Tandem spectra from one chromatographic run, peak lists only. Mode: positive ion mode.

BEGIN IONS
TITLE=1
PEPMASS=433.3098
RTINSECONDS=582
267.087 6
249.079 8
229.000 12
214.999 8
213.004 24
210.989 24
198.992 16
197.011 39
196.973 21
195.997 14
194.995 41
182.991 8
181.979 6
180.980 28
180.000 13
179.000 100
165.985 12
164.986 39
END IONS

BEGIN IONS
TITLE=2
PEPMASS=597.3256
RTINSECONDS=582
595.379 45
595.284 100
594.305 88
383.196 41
345.154 48
311.139 39
281.105 49
267.082 44
214.985 44
197.011 51
194.996 64
189.038 44
181.082 40
180.979 51
178.999 60
166.089 44
133.085 63
123.041 48
END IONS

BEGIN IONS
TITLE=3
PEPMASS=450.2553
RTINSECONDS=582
448.397 21
448.292 51
448.213 35
447.289 100
447.236 36
435.329 19
435.205 24
433.297 23
422.812 23
420.264 22
393.207 25
389.187 20
327.178 26
223.130 20
END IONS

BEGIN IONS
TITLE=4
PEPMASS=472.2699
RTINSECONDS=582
470.247 44
469.922 99
469.749 39
469.322 60
469.284 63
469.231 78
469.175 43
469.072 52
453.357 53
433.330 47
433.286 100
419.741 39
412.121 38
292.942 39
257.056 46
196.971 45
133.085 49
89.059 53
END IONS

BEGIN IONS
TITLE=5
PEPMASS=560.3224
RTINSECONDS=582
558.310 45
558.153 23
557.974 39
557.643 68
557.302 100
542.628 26
521.773 19
460.418 18
393.203 33
339.343 19
327.335 23
319.203 21
269.113 24
224.936 23
177.112 25
144.077 41
133.085 31
114.962 25
END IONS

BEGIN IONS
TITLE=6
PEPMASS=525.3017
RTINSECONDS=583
523.768 5
523.597 64
523.270 55
522.592 100
507.413 10
507.237 10
505.225 4
494.251 8
437.237 8
309.164 5
288.116 4
253.111 6
239.122 6
193.080 4
177.114 5
END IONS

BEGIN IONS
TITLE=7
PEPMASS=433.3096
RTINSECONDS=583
228.997 13
214.982 16
213.007 28
210.991 25
199.989 12
199.008 11
198.987 13
198.011 15
197.013 36
196.974 10
195.997 15
194.996 47
182.997 9
180.978 32
180.001 14
179.000 100
171.015 8
164.986 25
END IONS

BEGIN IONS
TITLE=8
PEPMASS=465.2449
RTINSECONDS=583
463.297 69
463.223 100
462.282 45
419.217 48
405.235 41
394.297 73
392.247 42
376.278 52
349.158 49
299.060 91
283.128 59
283.055 51
226.038 73
194.099 46
162.984 51
123.043 55
END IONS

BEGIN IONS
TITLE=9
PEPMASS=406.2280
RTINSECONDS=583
404.251 23
391.188 93
387.800 22
369.787 20
369.289 30
368.784 48
360.280 48
359.783 100
351.775 56
351.275 73
351.147 20
350.774 55
347.178 36
342.270 49
341.778 27
233.140 46
224.131 22
179.069 22
END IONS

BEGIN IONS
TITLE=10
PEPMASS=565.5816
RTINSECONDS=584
563.375 27
551.255 8
538.281 11
397.201 10
328.338 7
327.338 22
311.314 20
310.310 85
309.325 13
305.138 8
299.307 36
299.057 10
283.281 11
282.279 100
281.295 13
251.137 8
133.087 12
123.045 8
END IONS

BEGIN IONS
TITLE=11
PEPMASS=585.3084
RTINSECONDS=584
583.300 100
582.820 34
582.320 95
568.293 8
558.015 6
557.978 6
525.283 29
519.333 6
457.401 6
368.780 6
227.035 6
225.072 7
207.098 6
182.058 6
181.083 6
177.131 8
133.084 6
89.058 11
END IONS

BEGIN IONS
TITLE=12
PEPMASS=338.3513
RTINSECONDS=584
296.331 26
149.131 27
135.116 25
125.096 26
121.103 28
114.092 52
111.080 31
107.086 48
100.075 51
97.101 100
97.064 68
95.085 40
93.069 52
86.060 30
83.086 94
81.070 32
79.056 27
69.070 73
END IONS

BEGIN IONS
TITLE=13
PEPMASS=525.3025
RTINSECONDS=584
523.598 35
523.266 41
522.593 100
522.237 4
507.392 6
457.928 4
283.258 6
254.041 4
223.094 6
209.074 5
124.088 4
89.061 6
END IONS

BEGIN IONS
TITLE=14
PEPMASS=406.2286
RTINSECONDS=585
391.193 62
369.290 26
368.792 39
368.280 26
361.276 40
360.785 30
360.284 59
359.783 100
351.776 25
351.280 64
350.774 27
342.780 27
342.271 37
291.156 25
215.129 26
215.090 43
193.081 35
123.039 26
END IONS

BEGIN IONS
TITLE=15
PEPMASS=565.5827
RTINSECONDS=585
563.366 24
563.323 12
539.270 7
409.177 8
327.336 35
313.323 8
311.310 27
310.308 97
309.320 21
300.310 16
299.306 30
283.286 31
282.277 100
281.294 31
221.138 10
144.079 7
133.086 18
89.060 11
END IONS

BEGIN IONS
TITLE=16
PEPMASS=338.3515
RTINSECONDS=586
135.116 71
121.101 59
114.091 59
111.081 57
107.086 52
102.091 46
100.075 63
97.101 79
97.065 54
95.086 69
93.071 68
88.076 45
86.061 40
83.085 85
81.071 82
79.055 43
71.085 41
69.071 100
END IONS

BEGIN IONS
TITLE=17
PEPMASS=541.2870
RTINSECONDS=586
541.284 45
539.269 100
538.800 25
538.527 5
538.292 65
523.271 14
500.275 8
499.272 31
497.284 7
482.259 11
481.259 20
409.190 6
356.069 5
311.288 9
256.264 7
209.075 6
181.086 8
113.059 7
END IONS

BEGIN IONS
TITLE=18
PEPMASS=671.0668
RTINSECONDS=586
669.517 100
669.336 27
657.366 6
651.008 7
650.522 7
645.589 11
644.589 14
614.352 5
613.330 16
393.307 7
339.230 7
338.335 9
254.141 7
191.768 8
177.110 6
166.089 11
133.086 10
89.061 6
END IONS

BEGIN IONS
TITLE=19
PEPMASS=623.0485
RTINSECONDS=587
621.414 6
558.012 29
541.004 8
540.004 100
477.987 35
475.992 16
455.987 12
415.969 12
413.977 9
393.970 14
373.293 5
331.953 6
289.942 5
287.943 5
121.013 12
END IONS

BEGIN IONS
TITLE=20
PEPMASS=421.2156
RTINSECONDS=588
419.205 78
418.200 69
394.293 38
392.814 41
376.283 37
375.204 86
359.279 100
341.272 48
233.136 41
123.079 53
123.040 47
END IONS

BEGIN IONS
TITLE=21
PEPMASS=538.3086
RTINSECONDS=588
536.609 100
536.287 18
536.150 8
535.276 26
499.270 26
497.271 12
494.877 9
481.257 23
365.171 11
355.064 18
299.307 14
295.115 11
282.278 19
269.003 9
237.108 8
177.112 17
133.087 9
89.060 9
END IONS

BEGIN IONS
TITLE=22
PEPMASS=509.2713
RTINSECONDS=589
507.323 45
507.256 65
506.333 42
506.253 100
466.198 33
463.251 36
389.194 36
284.274 32
283.268 60
267.107 30
256.267 47
251.060 41
237.111 44
211.094 39
209.083 32
193.082 30
111.079 32
109.100 32
END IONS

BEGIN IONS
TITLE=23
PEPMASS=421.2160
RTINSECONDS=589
419.278 31
419.191 56
418.214 34
394.289 43
392.284 36
376.290 52
375.210 42
363.174 43
360.180 36
355.174 40
350.278 69
347.175 43
341.266 48
215.132 100
189.037 31
146.978 32
END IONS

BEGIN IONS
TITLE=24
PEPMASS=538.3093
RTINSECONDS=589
536.610 100
536.333 12
536.279 14
536.194 12
535.248 20
499.271 36
498.295 9
482.261 11
481.266 39
477.225 13
421.235 18
365.165 17
356.074 11
299.305 12
283.284 12
282.279 18
123.039 9
89.059 13
END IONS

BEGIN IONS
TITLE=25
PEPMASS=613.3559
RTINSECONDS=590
611.333 65
611.220 9
610.994 8
610.338 100
609.341 13
525.282 9
419.222 8
283.264 15
283.173 7
265.103 8
251.133 7
239.124 8
222.027 7
163.073 8
147.053 7
133.084 16
123.041 10
89.061 9
END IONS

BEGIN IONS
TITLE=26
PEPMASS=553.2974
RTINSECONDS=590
551.627 58
551.471 7
551.284 29
551.234 14
550.625 100
550.281 19
516.289 8
507.285 7
494.273 8
355.073 12
322.156 7
309.119 8
281.055 8
251.126 7
233.066 7
223.067 14
189.045 7
102.068 7
END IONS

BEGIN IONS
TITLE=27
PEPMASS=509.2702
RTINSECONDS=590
507.319 51
507.262 82
506.250 36
375.283 24
363.255 29
283.262 49
274.277 28
256.267 100
251.134 41
230.075 28
209.080 48
202.892 24
191.072 26
172.123 27
139.056 23
125.097 22
99.043 22
END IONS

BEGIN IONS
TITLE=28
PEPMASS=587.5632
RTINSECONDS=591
585.481 15
585.290 100
584.315 17
567.294 16
558.008 7
545.373 7
529.464 7
526.298 7
525.284 9
350.788 7
277.090 7
251.078 7
239.085 10
179.105 7
177.124 6
175.042 8
123.041 8
END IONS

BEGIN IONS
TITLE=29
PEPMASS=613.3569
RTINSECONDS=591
611.820 11
611.328 86
610.463 6
610.337 100
609.318 13
585.282 7
525.291 9
515.265 8
357.062 6
309.129 7
259.084 9
234.083 6
232.126 8
191.068 6
166.090 7
146.073 6
144.078 10
133.088 12
END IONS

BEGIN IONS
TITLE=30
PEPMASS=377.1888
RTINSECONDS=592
361.159 92
208.015 95
202.976 100
189.044 92
END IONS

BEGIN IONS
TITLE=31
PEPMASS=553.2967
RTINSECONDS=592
551.634 39
551.359 20
551.261 18
551.222 10
550.627 100
550.278 15
425.198 7
420.168 7
355.071 10
299.062 17
267.115 8
267.000 9
251.094 8
237.109 8
225.043 11
223.091 11
115.962 9
89.059 8
END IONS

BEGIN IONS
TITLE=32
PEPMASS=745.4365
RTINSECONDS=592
743.392 68
743.339 58
714.391 37
705.547 38
698.509 43
697.508 100
670.864 44
658.357 56
657.355 60
638.828 45
618.856 37
370.160 35
286.157 38
210.116 43
188.106 44
177.110 35
124.083 67
89.063 65
END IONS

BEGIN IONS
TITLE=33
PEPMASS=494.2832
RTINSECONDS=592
492.323 29
492.268 75
491.406 31
491.314 100
491.250 88
491.217 54
437.233 45
408.251 35
350.778 32
326.168 42
283.078 30
251.123 39
249.108 29
237.113 63
209.083 46
137.057 31
113.963 30
89.060 65
END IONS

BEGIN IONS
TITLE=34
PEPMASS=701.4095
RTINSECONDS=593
699.376 100
698.716 20
680.031 18
671.378 22
665.066 20
663.064 48
645.685 23
613.341 24
355.066 53
281.057 22
235.791 22
188.105 22
177.115 24
166.089 27
146.095 19
144.076 27
133.087 46
89.059 30
END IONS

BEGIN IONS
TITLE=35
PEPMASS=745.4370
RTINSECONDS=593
743.414 85
743.355 49
722.387 39
714.370 42
682.519 40
658.347 52
657.422 40
657.367 57
604.385 38
569.310 53
287.143 43
243.123 49
221.141 41
188.103 53
177.115 73
144.077 78
133.085 74
89.061 100
END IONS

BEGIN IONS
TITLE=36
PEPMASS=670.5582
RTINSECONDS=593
667.431 29
667.349 56
667.316 55
645.587 36
644.581 100
643.585 48
634.325 34
626.579 37
614.337 43
613.343 79
559.291 35
416.470 40
351.147 41
339.220 43
338.344 53
177.115 37
166.089 55
89.059 49
END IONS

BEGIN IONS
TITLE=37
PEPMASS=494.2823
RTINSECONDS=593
492.408 39
492.322 60
492.254 78
491.309 94
491.227 75
437.240 100
407.203 40
407.171 44
385.739 38
353.116 34
347.171 34
292.847 35
263.120 44
235.126 38
223.108 40
193.120 39
177.106 40
123.041 40
END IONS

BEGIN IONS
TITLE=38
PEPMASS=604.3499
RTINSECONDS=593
602.483 48
602.341 6
602.004 9
601.483 100
601.420 5
601.315 11
586.446 6
543.478 4
510.452 4
437.243 5
407.209 4
281.108 5
263.168 4
249.084 8
180.998 5
179.001 7
151.075 5
133.084 7
END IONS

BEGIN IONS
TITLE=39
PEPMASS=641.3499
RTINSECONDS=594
639.310 37
638.334 19
604.323 14
601.484 21
391.300 100
373.298 65
311.295 39
283.264 16
281.095 15
265.141 16
188.105 17
166.090 36
153.004 16
137.009 49
133.090 17
123.009 13
121.014 93
73.028 17
END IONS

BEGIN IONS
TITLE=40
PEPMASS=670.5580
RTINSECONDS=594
668.356 57
667.327 44
651.522 47
645.578 43
644.587 100
613.346 69
507.403 57
472.254 37
391.298 60
338.350 64
271.111 36
232.129 52
210.115 52
177.113 50
166.090 52
133.084 66
124.084 51
121.016 47
END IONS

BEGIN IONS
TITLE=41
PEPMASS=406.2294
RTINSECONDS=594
404.308 24
404.205 26
391.189 52
389.183 27
369.290 45
368.784 100
360.281 73
359.781 70
359.280 38
351.778 34
351.270 37
350.776 80
349.177 32
342.772 48
342.271 57
341.769 27
324.118 26
224.141 45
END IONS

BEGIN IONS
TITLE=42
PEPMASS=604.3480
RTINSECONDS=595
602.487 36
602.260 4
601.668 8
601.482 100
601.422 7
601.327 9
601.293 8
503.259 4
281.110 7
263.163 4
263.096 5
254.145 5
249.076 4
211.091 4
194.995 4
177.114 5
133.087 8
89.060 4
END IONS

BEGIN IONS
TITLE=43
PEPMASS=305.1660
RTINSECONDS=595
303.138 100
231.135 35
156.889 82
153.005 48
124.083 51
119.960 36
END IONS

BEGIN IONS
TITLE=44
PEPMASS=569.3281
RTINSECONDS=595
567.292 100
566.627 14
566.318 7
538.299 10
509.258 9
481.255 9
312.320 7
311.307 28
311.140 7
310.309 18
309.331 6
287.079 6
283.287 20
282.287 9
233.073 9
177.114 8
166.090 8
145.015 7
END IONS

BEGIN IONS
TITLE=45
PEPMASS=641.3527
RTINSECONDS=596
639.336 25
638.612 16
638.328 24
625.571 22
570.316 12
450.998 12
392.308 31
391.302 75
373.292 27
355.069 25
311.292 14
283.261 34
237.113 17
171.012 22
153.004 31
137.008 69
133.085 13
121.014 100
END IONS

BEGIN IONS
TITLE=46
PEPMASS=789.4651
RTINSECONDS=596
787.396 100
787.104 44
751.412 43
750.524 43
744.515 41
742.482 41
717.521 79
699.496 93
681.521 62
666.568 58
582.322 40
552.780 40
394.207 42
293.212 42
274.965 40
177.110 100
133.085 71
117.091 73
END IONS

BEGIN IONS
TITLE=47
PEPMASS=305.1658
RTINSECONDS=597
202.887 31
184.887 33
156.891 30
137.007 56
121.015 100
109.066 38
91.056 30
END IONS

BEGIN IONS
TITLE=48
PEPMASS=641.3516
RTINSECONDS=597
639.632 24
639.594 24
639.312 57
638.324 49
583.283 21
391.305 100
373.293 23
355.066 33
317.986 20
311.294 41
283.265 23
265.103 22
171.014 30
153.001 44
144.076 25
137.008 87
133.084 20
121.012 43
END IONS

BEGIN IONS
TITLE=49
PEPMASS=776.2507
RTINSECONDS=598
773.409 18
445.114 10
430.091 13
429.086 29
373.097 7
372.100 15
371.099 56
359.028 16
357.065 21
356.069 28
355.068 100
341.018 16
299.059 26
297.080 10
285.010 13
281.049 17
267.000 10
223.062 34
END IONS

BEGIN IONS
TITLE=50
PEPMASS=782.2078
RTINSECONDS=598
697.508 22
696.500 25
613.339 54
447.115 18
431.080 21
429.085 31
373.096 56
372.100 48
371.098 31
359.026 30
358.070 25
357.065 86
356.067 75
355.069 100
341.014 20
299.065 36
281.052 27
223.064 55
END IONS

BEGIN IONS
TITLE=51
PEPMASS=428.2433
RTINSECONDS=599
426.235 53
425.218 56
305.173 53
301.136 60
237.110 100
225.042 60
220.870 57
209.079 88
167.064 52
152.996 46
140.991 47
133.086 62
124.082 60
END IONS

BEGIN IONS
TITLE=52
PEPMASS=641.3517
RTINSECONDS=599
639.609 26
639.292 35
638.330 35
601.485 28
583.302 27
479.240 26
391.308 92
373.298 54
356.065 30
311.293 26
283.261 54
179.107 29
171.018 34
153.003 38
144.077 25
137.008 100
133.084 30
121.013 71
END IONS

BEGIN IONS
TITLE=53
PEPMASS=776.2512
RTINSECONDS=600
773.411 11
445.114 8
430.087 12
429.086 24
373.094 8
372.101 13
371.099 44
359.028 24
357.066 19
356.068 29
355.069 100
342.018 8
341.018 15
299.060 25
297.081 16
285.008 12
281.051 22
223.063 24
END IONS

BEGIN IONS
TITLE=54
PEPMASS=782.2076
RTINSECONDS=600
698.506 20
697.502 45
614.340 21
613.328 24
432.079 23
431.084 21
374.096 25
373.097 69
372.100 44
361.030 25
358.067 29
357.066 100
356.070 72
355.069 73
301.058 21
281.049 23
225.061 21
223.064 31
END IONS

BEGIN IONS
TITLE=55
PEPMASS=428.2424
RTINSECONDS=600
426.183 56
425.720 72
418.772 60
411.273 55
345.142 48
315.114 100
311.168 93
281.140 62
223.096 67
177.093 77
163.073 74
151.035 58
END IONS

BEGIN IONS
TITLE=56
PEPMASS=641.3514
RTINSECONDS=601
639.400 25
639.313 88
638.331 45
392.303 28
391.305 48
311.295 26
302.068 23
283.264 43
242.145 20
237.083 26
211.095 20
197.076 20
171.013 43
166.091 23
155.016 22
153.003 30
137.009 100
121.013 84
END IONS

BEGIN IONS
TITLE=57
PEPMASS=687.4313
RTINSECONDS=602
685.431 53
685.362 100
684.872 9
671.048 20
670.544 28
670.049 16
664.555 12
664.065 13
663.562 10
569.307 9
525.286 12
391.304 15
177.115 11
144.077 13
137.009 11
133.087 17
121.012 15
87.044 13
END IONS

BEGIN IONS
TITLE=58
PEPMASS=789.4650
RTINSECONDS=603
787.418 100
750.498 44
749.503 47
745.529 47
702.401 42
699.502 42
657.354 45
648.361 54
613.338 66
496.276 41
375.199 46
284.138 54
237.107 48
177.111 46
144.079 68
133.085 55
89.061 68
87.045 55
END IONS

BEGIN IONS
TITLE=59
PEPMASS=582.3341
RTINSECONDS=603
580.594 27
580.294 37
580.226 28
579.665 34
579.291 100
571.190 28
547.734 27
541.971 26
526.292 49
525.281 97
498.253 34
450.246 24
395.198 25
221.115 34
210.118 49
177.109 36
166.090 28
124.083 33
END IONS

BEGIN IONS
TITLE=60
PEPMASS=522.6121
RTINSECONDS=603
520.316 48
520.266 54
520.237 39
507.231 45
437.226 50
347.188 39
293.144 41
281.134 41
247.037 43
235.093 76
221.115 48
210.193 43
204.100 50
133.089 39
89.061 100
END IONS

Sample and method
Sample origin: Homo sapiens
Mass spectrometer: maXis
Sample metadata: material: standard mix; run type: standard
Project: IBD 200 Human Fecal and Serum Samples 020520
